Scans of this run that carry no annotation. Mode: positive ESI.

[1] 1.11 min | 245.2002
big peaks: 120.0934, 186.2075, 215.0601, 217.0294, 227.0904. mid-size peaks: 109.1458, 131.1627, 135.1405, 144.0774, 187.2368, 189.0303, 199.0594, 200.0469, 201.0220, 209.0859, 216.0220, 224.9951, 228.0655.

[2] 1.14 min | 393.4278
big peaks: 268.1290. mid-size peaks: 211.0661, 213.1156, 215.2008, 227.0852, 236.0858, 251.1264, 267.1205, 269.1148, 309.1105, 335.0391, 349.0629, 360.0379, 375.2525, 376.2886, 376.8186, 377.2600, 387.8180.

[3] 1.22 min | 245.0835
big peaks: 120.0815, 186.2238, 217.0494. mid-size peaks: 161.1584, 172.1183, 185.1015, 187.1839, 189.1703, 199.0923, 200.1184, 209.0583, 216.0726, 225.0571, 226.1352, 227.0108, 227.2371, 228.1185, 237.0531.

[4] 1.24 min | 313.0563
big peaks: 101.0534, 123.0456, 149.1448, 151.1270, 165.1953, 237.1733, 248.9908, 257.2556, 266.0491, 267.0037, 271.2466, 282.9181, 293.1649, 295.0055, 295.2331, 295.9885. mid-size peaks: 136.0204, 239.0437.

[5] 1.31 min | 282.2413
big peaks: 247.1761, 263.2222, 265.1965. mid-size peaks: 114.1308, 121.1032, 135.1221, 137.1183, 149.1605, 151.0506, 163.1336, 165.1720, 181.1313, 197.9677, 216.9273, 245.1941, 248.1979, 264.1219, 265.9495.

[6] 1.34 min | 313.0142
big peaks: 109.1303, 123.1298, 137.0677, 145.0715, 149.0619, 173.2199, 176.9032, 208.0265, 219.1646, 237.1870, 238.9504, 252.0066, 253.0751, 257.1886, 265.8866, 293.0604, 293.9760, 295.0880.

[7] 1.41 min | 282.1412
big peaks: 247.2176, 265.2158. mid-size peaks: 111.1031, 114.1433, 121.0984, 135.1078, 149.1788, 165.1668, 177.0774, 179.1492, 191.1445, 197.9423, 217.0315, 245.1128, 262.0896, 263.1725, 263.9499, 266.1773.

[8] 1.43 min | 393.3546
big peaks: 268.1219, 376.2637. mid-size peaks: 211.1043, 213.1914, 249.1582, 251.1478, 261.8012, 265.1512, 267.0855, 269.1455, 281.2326, 303.1259, 323.1163, 331.9138, 335.2490, 352.1080, 375.2747, 377.3228.

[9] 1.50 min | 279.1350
big peaks: 137.0692, 157.0802, 161.0434, 173.0952, 207.0677, 208.1784, 245.2221, 249.1792, 260.1568, 261.1817, 264.0168. mid-size peaks: 123.0937, 159.1044, 177.0682, 179.1534, 184.0408, 217.1088, 259.1115.

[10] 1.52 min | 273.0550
big peaks: 144.0507, 256.0929. mid-size peaks: 143.0818, 145.0491, 203.0760, 220.9613, 225.8998, 228.1513, 235.0077, 238.9816, 253.0715, 255.0842. small peaks: 155.0766, 226.9896, 227.8589, 229.0564, 244.2975, 254.2206.

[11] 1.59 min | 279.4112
big peaks: 156.9792, 208.0641, 263.2007, 264.0461. mid-size peaks: 121.1233, 149.1682, 166.9948, 169.9816, 171.1163, 201.1470, 219.1381, 220.1108, 223.1371, 242.9371, 243.2320, 259.2029, 261.0056, 261.2692.

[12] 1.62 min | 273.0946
big peaks: 144.0360. mid-size peaks: 143.1050, 145.0386, 202.9506, 220.9908, 227.8790, 238.9822, 253.0959, 255.1138, 255.8419, 256.0828. small peaks: 159.0671, 207.0331, 226.8839, 228.9914, 235.1492, 244.0773, 257.1386.

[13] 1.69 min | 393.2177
big peaks: 268.1704, 269.1364, 375.1884. mid-size peaks: 149.0189, 197.1321, 211.0581, 249.0779, 251.1679, 253.0917, 265.1417, 267.1295, 279.1201, 335.1633, 374.2822, 375.8466, 376.1498, 377.3215, 381.0282.

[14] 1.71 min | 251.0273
big peaks: 123.0349, 232.0556, 235.9777. mid-size peaks: 120.9926, 132.9714, 148.9400, 163.0529, 167.0752, 172.0219, 179.1782, 189.1779, 205.0341, 207.8340, 231.0638, 233.1687, 248.9454. small peaks: 161.0219, 197.9591.

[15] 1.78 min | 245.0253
big peaks: 120.0801, 217.1076. mid-size peaks: 125.0273, 132.9902, 144.0965, 160.9723, 163.1782, 187.1289, 189.1024, 199.1025, 200.9819, 209.0957, 215.1282, 225.0190, 226.0160, 226.7574, 227.1248, 228.0816.

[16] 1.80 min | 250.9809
big peaks: 123.0494, 175.8349, 221.0662, 230.9353, 232.0850, 233.1294. mid-size peaks: 105.0763, 116.9594, 138.9678, 161.0843, 165.9909, 179.0220, 205.0706, 215.0090, 221.2111, 221.8834, 222.2415, 236.0584.

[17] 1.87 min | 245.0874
big peaks: 120.0745, 186.2400, 217.0773. mid-size peaks: 162.9282, 175.0304, 181.1155, 185.0403, 187.0557, 199.0723, 201.2122, 203.8029, 209.1601, 215.2314, 224.9980, 225.9903, 226.1855, 226.9849, 227.2140.

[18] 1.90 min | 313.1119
big peaks: 109.0954, 123.0571, 124.9613, 133.1374, 137.1318, 149.0392, 213.0535, 237.1423, 251.0451, 253.1945, 255.8402, 257.1541, 275.2269, 277.1442, 293.1083, 293.3431, 295.1219, 295.9183.

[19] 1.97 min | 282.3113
big peaks: 247.2115, 265.2424. mid-size peaks: 109.1396, 111.1514, 123.1192, 125.1439, 135.1174, 137.0875, 149.1573, 167.0600, 177.1039, 216.9525, 245.0892, 248.2411, 249.1321, 263.0329, 263.2352, 266.1815.

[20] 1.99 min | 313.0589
big peaks: 109.0030, 111.0740, 123.1103, 145.1480, 172.1759, 207.1078, 208.0848, 234.0534, 239.1386, 251.0529, 253.8374, 266.9919, 268.9878, 275.0952, 279.2361, 293.1208, 294.9514, 301.0291.

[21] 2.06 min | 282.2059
big peaks: 247.2432, 263.2414, 265.2122. mid-size peaks: 111.0909, 121.1063, 123.0856, 137.0750, 139.0863, 147.0842, 149.1566, 163.1307, 197.9530, 209.1116, 217.0678, 217.8459, 245.1434, 248.2388, 264.1372.

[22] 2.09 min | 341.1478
big peaks: 123.1017, 195.0791, 233.0541, 247.2797, 265.2051, 279.1052, 279.9620, 281.0837, 281.9551, 286.1738, 295.9651, 311.1367, 312.2725, 321.2719, 322.0201, 322.2314, 323.1785, 329.1395.

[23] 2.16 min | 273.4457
big peaks: 144.0381, 256.0664. mid-size peaks: 143.0481, 145.0418, 255.0741. small peaks: 161.0991, 187.0241, 221.0709, 227.1570, 227.8629, 231.1068, 245.1697, 257.0963.

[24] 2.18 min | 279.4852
big peaks: 109.1185, 149.0323, 156.9727, 171.1436, 184.0772, 204.9500, 208.0650, 243.1213, 261.1138, 262.0328, 263.9896. mid-size peaks: 145.0296, 158.1314, 170.1268, 178.0175, 219.0372, 242.2227, 245.1569.

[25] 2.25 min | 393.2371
big peaks: 148.9435, 267.1077, 268.1138, 375.2187, 376.3007. mid-size peaks: 150.0011, 199.1034, 213.1427, 235.0218, 251.0773, 265.1543, 267.2797, 269.1302, 335.1201, 347.9214, 377.2196, 379.3215, 385.7720.

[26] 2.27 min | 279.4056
big peaks: 171.0443, 264.0122. mid-size peaks: 145.0682, 148.0657, 148.9973, 157.0691, 167.0350, 176.9729, 179.1089, 205.0952, 208.0557, 209.1474, 219.1370, 229.9907, 243.1303, 245.1417, 259.1798, 261.1306.

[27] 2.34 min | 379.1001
big peaks: 159.0867, 171.1338, 195.0716, 196.0218, 199.1849, 251.2170, 252.2226, 253.1678, 293.2082, 295.2464, 307.1544, 334.0529, 360.0653, 361.1671, 362.1984, 364.9279. mid-size peaks: 225.0731, 309.0515.

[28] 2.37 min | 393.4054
big peaks: 268.1644, 269.1632, 376.1970. mid-size peaks: 227.2434, 253.1262, 265.1732, 267.1005, 270.1078, 279.9677, 315.8968, 335.2904, 349.9227, 350.1889, 373.6548, 373.9875, 375.2035, 377.2786, 379.2101.

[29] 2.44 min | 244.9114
big peaks: 120.0745, 186.2234, 215.0736, 216.9787. mid-size peaks: 119.0219, 143.9905, 173.0940, 182.8982, 185.0174, 199.0219, 201.1824, 209.1436, 210.8967, 217.1712, 223.2022, 225.0623, 227.0760, 228.2540.

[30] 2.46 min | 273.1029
big peaks: 144.0376. mid-size peaks: 143.0362, 177.0705, 227.8400, 245.1266, 255.1040, 256.0933. small peaks: 130.0218, 145.0692, 157.0219, 201.1288, 203.1036, 211.0540, 241.1270, 244.1005, 253.0242, 257.1644.

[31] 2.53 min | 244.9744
big peaks: 120.0883, 186.1761, 209.1213, 215.1232, 217.0711, 227.0222. mid-size peaks: 133.0843, 144.0658, 161.0528, 162.9924, 182.9890, 187.1407, 199.0543, 203.0548, 211.0529, 222.9904, 224.9272, 225.1212.

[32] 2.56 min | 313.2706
big peaks: 109.1245, 172.2184, 188.9022, 207.9919, 224.0124, 232.0175, 238.9290, 257.1995, 264.0531, 276.0465, 277.0541, 278.2412, 292.9707, 294.0076, 295.2676, 296.0746. mid-size peaks: 145.1547, 254.0726.

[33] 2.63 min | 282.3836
big peaks: 247.2205, 263.2544, 265.2288. mid-size peaks: 107.1076, 129.0936, 135.1185, 139.1136, 149.1343, 163.1590, 177.1349, 191.1316, 195.1633, 197.9775, 205.1255, 216.9870, 245.0824, 248.2455, 264.2220.

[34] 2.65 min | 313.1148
big peaks: 121.0832, 133.0345, 134.9593, 145.0473, 232.0217, 233.0843, 240.1130, 251.1011, 253.0755, 254.0878, 257.0818, 276.1750, 277.3297, 293.2896, 295.0286, 297.2336. mid-size peaks: 219.2224, 251.9983.

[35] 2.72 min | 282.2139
big peaks: 247.2157, 265.1963. mid-size peaks: 107.1274, 121.0921, 123.1115, 125.0832, 135.1624, 137.0262, 149.1137, 163.1813, 176.9969, 191.0572, 198.0810, 217.0081, 245.2015, 248.1316, 263.1423, 266.1580.

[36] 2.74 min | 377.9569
big peaks: 159.1676, 197.0840, 211.0638, 251.1625, 293.0005, 341.1814, 358.1359, 361.0332. mid-size peaks: 157.0978, 252.0928, 252.2447, 253.1164, 307.1802, 318.8419, 332.1059, 335.7043, 345.1013, 358.9252.

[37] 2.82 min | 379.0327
big peaks: 157.1100, 171.0416, 183.0806, 197.1124, 199.1079, 251.1174, 252.1265, 253.1477, 281.9432, 293.1317, 309.2135, 315.1377, 334.0753, 337.9322, 358.8380, 359.9673, 361.1941, 361.9788.

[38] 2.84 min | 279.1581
big peaks: 157.1169, 171.0952, 177.0166, 201.0234, 207.0735, 208.0619, 259.9896, 264.1127. mid-size peaks: 123.0787, 153.0639, 172.0511, 188.8347, 220.9785, 243.0972, 245.1872, 259.1713, 261.1078, 262.2318.

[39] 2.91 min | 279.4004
big peaks: 264.0225. mid-size peaks: 109.1142, 121.1480, 149.0803, 157.0592, 163.0677, 170.9993, 172.1534, 191.0105, 207.0450, 219.0525, 240.9906, 243.2825, 245.2180, 261.0997, 262.1900, 263.0915, 263.2590.

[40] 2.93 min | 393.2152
big peaks: 149.0091, 267.1171, 268.1338, 279.0030. mid-size peaks: 165.0346, 227.1075, 251.0830, 266.0571, 269.1884, 317.0261, 332.8670, 333.2936, 335.1506, 355.6638, 368.1904, 375.2166, 376.1980, 377.0066.

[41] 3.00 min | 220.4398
big peaks: 202.1521. mid-size peaks: 135.1469, 161.0706, 162.9671, 174.8660, 177.1109. small peaks: 111.0846, 159.0522, 163.1763, 196.9171.

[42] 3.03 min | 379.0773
big peaks: 135.1433, 145.1012, 155.0907, 171.0268, 185.0664, 195.0795, 215.0486, 251.0588, 252.1035, 253.0731, 268.0219, 314.0219, 314.9481, 334.1606, 343.9464, 360.8542, 362.1831, 363.3221.

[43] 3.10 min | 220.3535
big peaks: 161.1329, 202.0513. mid-size peaks: 112.0528, 159.0218, 163.0520, 172.1461, 177.0922, 178.1539, 187.1457, 191.1778, 192.0532, 200.9758, 201.8078. small peaks: 121.0830, 146.9909, 218.7738.

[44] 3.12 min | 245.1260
big peaks: 120.0692, 186.2045, 217.1097. mid-size peaks: 124.1175, 141.1158, 154.0801, 155.9909, 181.0648, 185.0259, 187.1811, 199.1248, 201.1436, 208.9537, 215.0556, 225.0875, 226.0215, 226.8984, 228.8911.

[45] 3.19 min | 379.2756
big peaks: 159.0683, 171.1224, 195.0642, 196.0373, 252.1241, 253.1202, 254.1803, 267.2172, 281.0136, 293.1188, 309.1926, 333.9337, 334.1860, 336.1291, 341.9645, 359.8524, 360.9985, 362.2231.

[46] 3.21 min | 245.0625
big peaks: 120.1035, 186.1544, 217.0557, 225.0295. mid-size peaks: 103.0193, 125.1105, 131.0629, 133.0218, 144.0934, 149.0103, 159.1550, 185.1072, 199.1791, 200.0502, 209.1019, 215.0761, 226.0761, 227.0134.

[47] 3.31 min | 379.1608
big peaks: 157.1594, 171.0640, 251.1496, 252.1596, 253.1360, 268.1481, 270.1467, 293.2068, 309.2944, 318.8839, 341.6782, 351.3968, 355.3230, 359.0803, 360.0403, 361.1438, 361.9735, 362.3347.

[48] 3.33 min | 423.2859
big peaks: 239.0532, 243.1430, 252.0535, 257.9974, 335.1281, 350.2564, 379.1026, 381.9734, 384.2403, 391.7407, 399.7554, 400.2613, 400.7386, 403.3142, 404.0803, 405.1027, 407.1485, 415.0571.

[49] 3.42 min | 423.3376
big peaks: 239.0233, 241.1781, 284.1337, 296.0372, 314.0219, 334.0218, 345.0796, 357.7094, 359.0601, 362.2274, 374.9908, 379.1574, 391.1155, 393.0709, 403.9200, 405.1304, 406.1212, 407.1314.

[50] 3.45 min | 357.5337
big peaks: 133.0848, 145.0427, 207.0443, 251.1150, 313.0990, 339.2141. mid-size peaks: 171.1345, 177.0663, 189.0091, 195.0146, 208.0159, 264.1884, 269.0974, 283.0394, 294.9861, 326.9906, 334.8177, 338.8564.

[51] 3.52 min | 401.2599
big peaks: 133.1045, 145.0844, 177.0747, 195.0770, 215.0686, 251.1264, 313.1296, 357.1435, 383.1217. mid-size peaks: 147.1122, 163.0935, 171.0140, 189.0344, 207.0835, 239.0738, 295.1143, 339.1352, 369.1217.

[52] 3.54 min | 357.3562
big peaks: 133.0338, 145.0736, 176.9973. mid-size peaks: 134.0678, 162.9837, 171.0591, 189.0647, 195.1027, 199.0800, 207.0681, 215.0257, 251.0556, 269.0870, 295.0808, 313.0410, 337.1329, 337.9720, 339.1677.

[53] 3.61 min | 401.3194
big peaks: 133.0851, 145.0697, 177.0818, 189.0620, 251.0945, 295.1510, 313.1270, 357.1557. mid-size peaks: 147.0885, 151.0349, 163.1068, 195.0826, 207.0802, 215.1172, 339.1175, 340.1583, 358.1087, 383.1211.

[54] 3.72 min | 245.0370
big peaks: 120.0664, 186.1848, 217.0691. mid-size peaks: 119.0842, 131.0139, 144.0990, 145.0530, 173.0564, 177.0890, 184.9829, 187.0045, 188.0472, 199.0941, 200.0608, 208.9912, 225.0734, 226.2648, 227.0412.

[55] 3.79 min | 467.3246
big peaks: 423.1941, 448.1390, 449.0477. mid-size peaks: 254.9474, 361.2508, 379.0916, 380.8948, 413.3391, 420.9152, 428.8999, 432.1037, 433.2242, 442.3661, 446.7272, 448.3742, 449.2677, 450.0398, 465.1882.

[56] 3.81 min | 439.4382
big peaks: 307.0789, 394.0887, 395.1001, 416.6534, 420.0708, 421.1595, 423.0663. mid-size peaks: 253.8976, 317.1375, 351.0937, 356.1545, 367.1535, 375.7967, 380.0091, 404.2774, 411.9871, 419.7665, 422.0263.

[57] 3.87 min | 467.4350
big peaks: 423.2125. mid-size peaks: 131.0531, 156.0531, 173.1781, 237.0540, 282.1154, 331.9635, 334.2406, 334.9935, 351.0844, 362.0233, 379.2353, 406.3074, 424.3984, 426.2716, 435.1154, 435.9283, 448.1801.

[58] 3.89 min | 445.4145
big peaks: 133.0878, 145.0470, 177.0723, 189.0379, 195.0900, 215.0866, 239.0569, 251.0386, 295.1019, 339.1588, 357.1429, 401.2060. mid-size peaks: 171.0776, 207.0613, 221.0379, 283.1944, 313.1101, 383.0949.

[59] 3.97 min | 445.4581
big peaks: 133.0708, 145.0462, 177.0887, 189.0664, 215.0572, 239.0789, 251.1265, 295.1170, 339.1526, 357.1466, 401.1717. mid-size peaks: 171.0320, 195.0224, 207.1036, 221.0891, 383.1662, 402.1656, 427.1821.

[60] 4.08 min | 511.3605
big peaks: 467.2135, 490.2297, 491.2422, 492.2411. mid-size peaks: 285.0054, 361.1478, 379.1215, 405.1559, 423.1342, 449.1254, 468.2823, 489.2040, 493.1672, 494.2161. small peaks: 220.0860, 345.0846, 406.1348, 426.2600.

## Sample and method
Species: Fungi
MS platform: amaZon X
Preparation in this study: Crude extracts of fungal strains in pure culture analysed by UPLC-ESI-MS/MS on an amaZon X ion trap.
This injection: method: UPLC-ESI-MS/MS, amaZon X; material: crude extract of pure fungal culture; setting: root endosphere isolate
Data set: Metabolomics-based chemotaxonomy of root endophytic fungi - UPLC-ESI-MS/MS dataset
